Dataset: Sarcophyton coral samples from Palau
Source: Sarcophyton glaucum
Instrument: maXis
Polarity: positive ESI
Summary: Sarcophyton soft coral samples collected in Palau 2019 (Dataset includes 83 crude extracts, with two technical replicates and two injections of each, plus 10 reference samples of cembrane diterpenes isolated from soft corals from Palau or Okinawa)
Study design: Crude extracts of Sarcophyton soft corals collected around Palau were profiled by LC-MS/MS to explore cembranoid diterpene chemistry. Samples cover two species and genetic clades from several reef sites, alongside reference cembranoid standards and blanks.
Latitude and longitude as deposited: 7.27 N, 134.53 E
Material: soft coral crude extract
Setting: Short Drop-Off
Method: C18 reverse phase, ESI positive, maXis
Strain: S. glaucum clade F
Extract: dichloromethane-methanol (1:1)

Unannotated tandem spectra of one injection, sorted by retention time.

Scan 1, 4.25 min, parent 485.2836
104.0763; 10
105.0807; 1
132.0748; 3
137.0329; 1
178.0843; 1
319.2129; 1
349.2225; 1
411.2067; 1
467.2740; 1
483.2672; 6
485.2837; 100

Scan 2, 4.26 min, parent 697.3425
156.0137; 1
276.1136; 1
327.1830; 1
337.1670; 1
339.1838; 3
347.0853; 1
353.1639; 2
355.1795; 1
357.1478; 3
357.1937; 1
365.0974; 1
369.1937; 1
371.2068; 1
379.1851; 1
383.1749; 1
385.1915; 2
397.1891; 5
398.1934; 1
399.2115; 1
401.2224; 1
421.1281; 1
535.2847; 10
536.2917; 3
695.3264; 2
697.3420; 100

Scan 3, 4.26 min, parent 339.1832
81.0346; 1
91.0201; 1
93.0379; 1
97.0318; 1
105.0411; 2
107.0531; 1
109.0353; 1
119.0562; 1
121.0370; 1
121.0731; 1
133.0796; 2
142.0525; 1
143.0615; 1
147.0929; 2
149.0682; 2
149.1097; 1
151.0823; 1
154.0579; 1
157.0780; 1
159.0928; 1
160.0572; 1
163.0865; 1
165.0672; 1
167.1317; 4
173.0771; 1
175.1226; 1
183.0949; 1
185.0312; 1
199.0938; 1
201.1063; 1
210.1132; 1
253.1585; 1
319.2142; 1
323.1023; 1
337.1697; 3
339.1830; 100

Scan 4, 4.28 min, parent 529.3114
137.0333; 1
451.2768; 1
469.2883; 33
470.2921; 10
471.2945; 2
485.2534; 2
486.2573; 1
527.2950; 1
529.3113; 100

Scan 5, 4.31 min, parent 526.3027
135.0897; 2
137.0335; 9
234.1110; 3
243.1169; 6
252.1228; 5
347.1805; 3
349.1949; 3
451.2771; 3
466.2790; 3
466.7818; 2
467.2452; 3
469.2887; 100
470.2922; 17
485.2544; 20
486.2573; 6
503.2635; 4

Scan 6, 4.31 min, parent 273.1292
81.0345; 7
93.0370; 6
95.0525; 5
98.9437; 11
105.0387; 5
107.0552; 10
109.0354; 5
109.0715; 9
121.0709; 4
123.0874; 5
128.9945; 6
135.0898; 13
137.0337; 100
138.0362; 9
140.9974; 5
143.0124; 10
145.0756; 4
147.0082; 5
161.0266; 7
161.1078; 6
169.0825; 8
175.0524; 11
179.0402; 5
183.0845; 6
189.0700; 6
190.0898; 5
192.0813; 4
201.0793; 6
210.0884; 5
211.0810; 9
212.9879; 5
225.1052; 26
229.0949; 6
234.1096; 21
243.1157; 6
269.0542; 4

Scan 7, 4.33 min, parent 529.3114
349.1957; 2
451.2776; 1
467.2732; 1
469.2890; 37
470.2926; 12
471.2945; 2
485.2537; 1
526.2822; 1
527.2949; 3
529.3113; 100

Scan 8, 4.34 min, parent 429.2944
81.0358; 4
95.0537; 4
107.0551; 3
109.0357; 4
109.0703; 7
119.0561; 6
121.0723; 5
123.0896; 5
133.0754; 5
135.0900; 5
137.0334; 100
138.0361; 10
147.0920; 5
149.0350; 5
149.1067; 7
153.1051; 4
159.0931; 3
161.0358; 3
161.1081; 4
163.0517; 3
175.0535; 18
175.1250; 4
177.0677; 9
187.1275; 3
189.0712; 11
189.1449; 3
201.0712; 9
203.0877; 5
215.0895; 10
229.1054; 4
243.1218; 9
271.1562; 5
369.1986; 3
411.2844; 10
427.2057; 6
427.2454; 5

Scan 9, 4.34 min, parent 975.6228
355.1761; 3
467.2751; 2
469.2878; 15
470.2905; 6
525.2792; 4
527.2960; 7
529.3116; 100
530.3136; 31
531.3181; 7

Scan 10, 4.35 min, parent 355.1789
121.0731; 1
133.0742; 1
137.0323; 1
145.0784; 1
157.0809; 1
169.0776; 1
173.1148; 1
195.0948; 1
199.1299; 1
285.1326; 1
353.1626; 6
355.1783; 100

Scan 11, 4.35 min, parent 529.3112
451.2740; 1
467.2722; 2
468.2779; 1
469.2886; 30
470.2930; 10
471.2942; 2
511.3018; 1
527.2953; 4
529.3110; 100

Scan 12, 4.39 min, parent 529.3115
119.0550; 1
121.0736; 1
133.0763; 1
135.0901; 1
137.0329; 1
147.0903; 1
153.0294; 1
159.0943; 1
197.1115; 1
199.1271; 1
201.1083; 1
225.1086; 1
253.1804; 1
271.1938; 1
281.1766; 1
329.1691; 1
339.1846; 2
367.2100; 1
373.1616; 1
391.1710; 1
451.2752; 1
452.2815; 1
467.2695; 6
468.2678; 2
469.2883; 38
470.2917; 9
471.2983; 2
511.2990; 1
527.2960; 15
529.3115; 100

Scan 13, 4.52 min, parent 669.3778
339.1837; 5
353.1634; 100
354.1670; 23
355.1786; 30
356.1817; 5
357.1928; 2

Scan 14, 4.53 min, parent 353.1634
79.0188; 2
93.0359; 2
105.0394; 3
107.0517; 2
119.0554; 3
122.9841; 2
128.0368; 2
131.0604; 3
133.0725; 4
137.0316; 2
145.0778; 5
147.0599; 2
147.0912; 2
151.0506; 2
155.0597; 2
157.0756; 3
159.0573; 4
159.0923; 3
161.0703; 3
163.0879; 3
165.0007; 2
169.0782; 2
171.0526; 2
171.0952; 2
173.0732; 3
173.1089; 3
174.1124; 2
178.0611; 2
183.0949; 2
185.1153; 2
197.1127; 2
201.0244; 2
203.0855; 3
237.0696; 2
329.1690; 2
353.1627; 100

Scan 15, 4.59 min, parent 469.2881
197.1115; 1
331.2127; 1
333.2327; 1
367.2140; 1
395.2152; 2
467.2717; 12
469.2877; 100

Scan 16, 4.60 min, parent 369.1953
119.0605; 1
121.0738; 1
123.0893; 1
133.0741; 1
137.0358; 1
145.0780; 1
146.0799; 1
151.0897; 1
159.0932; 1
161.1091; 1
185.1117; 1
195.0929; 1
197.1822; 1
247.9156; 1
281.1754; 1
337.1663; 1
338.1727; 1
339.1577; 1
341.1589; 1
367.1753; 1
369.1953; 100

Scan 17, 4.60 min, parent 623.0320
269.9228; 4
289.9294; 4
331.9445; 10
351.9503; 6
353.9462; 4
393.9636; 15
413.9710; 12
415.9662; 10
455.9833; 13
457.9796; 5
475.9893; 15
477.9854; 28
540.0043; 80
541.0059; 10
558.0142; 24
623.0320; 100

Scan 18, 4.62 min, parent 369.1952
81.0337; 1
91.0225; 1
93.0367; 1
95.0173; 1
95.0526; 1
105.0392; 3
107.0184; 1
107.0543; 1
119.0578; 2
121.0739; 2
123.0863; 2
131.0577; 1
133.0736; 1
142.0553; 2
145.0774; 1
147.0897; 2
152.0918; 1
157.0765; 2
159.0907; 2
161.0722; 1
170.0738; 1
173.0737; 1
185.0730; 1
185.1111; 1
199.1299; 1
201.0667; 1
211.0996; 1
227.1264; 1
253.0594; 1
279.1075; 1
281.2450; 1
311.1621; 1
315.1446; 2
341.1617; 1
367.1813; 1
369.1954; 100

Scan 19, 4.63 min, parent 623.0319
289.9296; 4
331.9421; 8
351.9512; 6
353.9480; 4
393.9644; 13
413.9716; 9
415.9671; 10
455.9823; 14
457.9796; 4
475.9900; 15
477.9858; 26
478.9835; 3
540.0045; 75
541.0065; 8
558.0162; 20
623.0317; 100

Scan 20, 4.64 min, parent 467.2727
107.0553; 1
109.0730; 1
112.0831; 1
116.0325; 1
123.0890; 2
125.0596; 1
137.0323; 2
145.0732; 1
147.0935; 1
157.0798; 1
163.0470; 2
171.0955; 2
175.0539; 2
184.1025; 1
185.1124; 1
187.1293; 1
195.0925; 1
215.0453; 1
235.1297; 1
243.1218; 1
249.1364; 1
281.1789; 1
325.1989; 1
331.1446; 1
339.1822; 3
367.2160; 13
368.2209; 2
373.1599; 1
395.2119; 22
396.2179; 7
397.2147; 1
399.2069; 8
407.1990; 2
409.2268; 2
465.2533; 3
467.2726; 100

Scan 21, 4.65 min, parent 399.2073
91.0209; 2
93.0375; 3
98.9441; 2
105.0386; 5
107.0553; 3
109.0711; 2
119.0572; 3
129.0428; 2
131.0595; 2
133.0732; 3
143.0584; 5
145.0752; 3
147.0960; 2
149.0710; 2
157.0780; 3
159.0941; 2
161.1087; 3
171.0950; 2
173.0695; 2
197.1137; 3
199.1252; 2
203.0836; 2
311.1571; 2
319.1583; 3
337.1675; 5
339.1827; 43
340.1885; 10
341.1986; 15
342.1985; 3
355.1761; 3
356.1877; 2
373.1632; 2
379.1778; 2
391.1748; 3
397.1923; 9
399.2075; 100

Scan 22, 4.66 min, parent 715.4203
299.1881; 3
310.1409; 4
319.1555; 4
323.1895; 4
325.2054; 11
327.2184; 3
337.0991; 4
337.1683; 7
339.1838; 54
340.1867; 11
341.1984; 70
342.2023; 16
343.2131; 10
355.1799; 100
356.1823; 21
357.1883; 3
369.1928; 5
379.1787; 3
381.1967; 29
382.2020; 6
383.1764; 10
383.2095; 19
384.2124; 10
385.1909; 39
385.2273; 83
386.1978; 11
386.2295; 12
387.2061; 19
387.2421; 7
395.1787; 4
397.1920; 46
398.1949; 14
399.2067; 80
400.2085; 21
401.2180; 9
700.5123; 4

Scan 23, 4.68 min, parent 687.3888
355.1792; 100
356.1824; 23
357.1879; 4
369.1946; 4
371.2120; 3
373.1907; 48
374.1942; 5

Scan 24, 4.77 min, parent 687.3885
341.1984; 3
353.1625; 3
355.1790; 100
356.1821; 24
357.1887; 3
369.1956; 33
370.1983; 8
371.2080; 3
373.1915; 4

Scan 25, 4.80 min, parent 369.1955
107.0546; 2
118.9511; 2
119.0553; 2
120.0587; 2
124.0589; 2
133.0739; 1
137.0323; 1
142.0519; 2
144.0681; 2
145.0780; 2
147.0548; 2
147.0897; 3
157.0784; 4
159.0569; 2
159.0942; 2
165.0670; 3
167.0148; 2
181.0798; 2
185.1114; 2
197.1793; 3
206.9092; 2
213.0746; 2
239.1666; 2
247.1205; 2
253.1827; 2
269.1288; 2
281.2441; 3
282.2492; 2
309.1653; 2
311.1411; 2
313.1481; 1
333.1197; 1
334.2096; 2
353.1813; 1
367.1827; 17
369.1948; 100

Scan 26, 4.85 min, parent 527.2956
467.2729; 30
468.2762; 9
469.2794; 2
527.2956; 100

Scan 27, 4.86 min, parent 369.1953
105.0414; 2
107.0548; 3
109.0336; 4
119.0576; 2
121.0348; 2
121.0708; 2
124.0590; 2
131.0597; 4
133.0751; 4
135.0563; 4
139.0507; 2
145.0736; 2
149.0693; 2
156.0855; 2
157.0791; 4
163.0528; 2
164.0590; 3
165.0676; 8
166.0709; 2
172.0981; 2
173.0731; 3
174.0839; 2
175.0887; 3
192.0891; 2
194.0901; 2
195.0904; 3
215.1619; 2
237.0959; 2
243.1173; 2
253.0578; 2
308.1695; 2
313.1024; 2
329.1664; 2
337.1629; 2
367.1786; 14
369.1955; 100

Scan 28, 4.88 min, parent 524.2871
137.0337; 4
233.1030; 6
242.1089; 13
251.1142; 4
272.1216; 3
347.1805; 14
348.1835; 3
464.2643; 3
467.2732; 100
468.2765; 17

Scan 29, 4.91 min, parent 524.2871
233.1033; 3
242.1087; 5
347.1802; 6
467.2731; 100
468.2773; 18

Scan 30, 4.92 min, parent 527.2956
347.1804; 1
467.2724; 35
468.2765; 10
469.2784; 2
525.2792; 1
527.2956; 100

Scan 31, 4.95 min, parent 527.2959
467.2730; 33
468.2762; 10
469.2795; 2
525.2799; 1
527.2957; 100

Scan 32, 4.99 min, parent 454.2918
83.0517; 4
93.0411; 4
95.0518; 3
121.0335; 6
121.0708; 3
137.0336; 5
145.0730; 4
152.0441; 8
166.0616; 10
169.0752; 4
183.0936; 3
189.0706; 4
195.0951; 3
199.1272; 3
201.0738; 3
201.1084; 4
213.1383; 4
217.1067; 4
251.1126; 3
290.2471; 3
319.2534; 7
320.2481; 5
327.2180; 5
343.1852; 7
345.1594; 3
347.1815; 8
371.1434; 3
374.2891; 10
376.2997; 4
390.2905; 100
391.2947; 22
392.3051; 27
393.3049; 6
439.2695; 5
451.2698; 4
454.2917; 96

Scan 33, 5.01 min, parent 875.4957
315.1077; 2
327.1464; 2
339.1842; 10
340.1871; 4
456.3091; 2
497.1973; 2
503.2382; 11
504.2432; 5
505.2444; 2
511.3031; 4
527.2956; 35
528.2980; 14
529.3055; 3
541.2745; 12
542.2808; 7
543.2865; 3
547.2631; 2
548.2708; 2
559.2853; 11
560.2899; 6
576.3004; 2
631.3255; 23
632.3250; 11
633.3335; 3
643.3621; 2
644.3655; 2
699.3841; 2
700.3953; 2
713.4075; 2
815.4789; 2
843.4682; 3
857.4854; 12
858.4926; 7
859.4909; 3
873.4753; 3
875.4958; 100

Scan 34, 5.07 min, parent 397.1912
119.0554; 1
131.0572; 1
293.1752; 1
327.2192; 3
337.1675; 34
338.1714; 7
339.1784; 3
355.1776; 1
397.1914; 100

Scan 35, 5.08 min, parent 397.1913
81.0359; 1
105.0395; 1
107.0540; 1
109.0708; 1
121.0758; 1
131.0589; 2
135.0911; 2
145.0781; 1
153.0662; 1
157.0781; 1
159.0941; 2
170.0881; 1
171.0936; 1
175.0837; 1
175.1281; 1
183.0148; 1
183.0963; 2
185.1082; 1
187.0926; 1
189.0685; 1
227.1648; 1
237.1031; 1
281.1280; 1
293.1770; 1
327.2170; 7
328.2207; 2
337.1672; 39
338.1717; 9
339.1801; 7
340.1891; 2
341.2000; 3
353.1974; 1
355.1763; 4
357.1991; 1
395.1765; 1
397.1910; 100

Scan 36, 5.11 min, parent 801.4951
319.2141; 1
327.2183; 1
339.1841; 1
383.2130; 1
397.1929; 1
467.2730; 2
468.2784; 1
483.2684; 2
485.2841; 19
486.2884; 7
487.2925; 1
757.4991; 1
783.4845; 2
784.4860; 1
798.4733; 1
799.4788; 7
801.4943; 100

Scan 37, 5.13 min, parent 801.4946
339.1836; 1
467.2717; 1
468.2784; 1
483.2669; 1
485.2849; 20
486.2877; 5
487.2920; 1
757.5092; 1
783.4810; 1
799.4770; 4
801.4946; 100

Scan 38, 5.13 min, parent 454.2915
152.0436; 7
178.1124; 6
191.1197; 4
236.1458; 3
290.2439; 3
319.2484; 6
320.2083; 2
374.2934; 5
390.2909; 100
391.2944; 27
392.2995; 4
439.2674; 4
454.2918; 63

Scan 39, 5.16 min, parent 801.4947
339.1826; 1
485.2841; 22
486.2877; 7
487.2909; 1
757.5056; 1
783.4838; 1
784.4875; 1
799.4790; 2
801.4948; 100

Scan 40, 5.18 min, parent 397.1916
115.0570; 1
293.1772; 1
337.1675; 25
338.1710; 4
339.1771; 1
355.1773; 1
397.1915; 100
